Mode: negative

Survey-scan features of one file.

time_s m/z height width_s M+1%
1104 420.787 1.0e1 6 -
1104 387.779 6.1e0 3 -
1104 219.870 6.1e0 3 -
1104 129.887 6.0e0 4 -
1104 336.862 1.3e1 3 -
1104 269.819 3.0e0 4 -
1105 146.939 4.0e1 8 -
1105 262.853 3.5e1 5 -
1105 539.695 4.1e0 7 -
1105 561.652 3.0e0 5 -
1105 183.017 1.5e1 7 -
1105 190.871 5.2e0 4 -
1105 176.848 3.0e0 2 -
1106 307.852 3.0e1 3 -
1106 408.771 8.1e0 5 -
1106 129.929 3.0e0 4 -
1107 130.883 8.1e0 4 -
1107 114.948 5.1e0 3 -
1107 257.825 2.0e0 5 -
1107 161.892 9.3e0 3 -
1107 145.874 6.1e0 5 -
1107 316.869 4.1e0 4 -
1107 667.616 2.0e0 5 -
1108 615.700 8.1e0 3 -
1108 192.868 2.0e0 4 -
1108 117.930 8.5e0 5 -
1108 552.701 2.0e0 6 -
1109 427.802 2.0e0 4 -
1109 183.013 1.7e1 6 -
1109 436.743 3.0e0 2 -
1110 217.862 2.8e1 6 -
1110 152.893 2.2e1 6 -
1110 162.979 1.2e1 8 -
1110 616.654 4.1e0 5 -
1110 657.607 2.0e0 4 -
1110 173.869 2.7e1 3 -
1110 178.977 1.2e1 5 -
1110 231.827 2.0e0 6 -
1111 103.919 1.9e1 11 -
1111 101.934 4.4e0 2 -
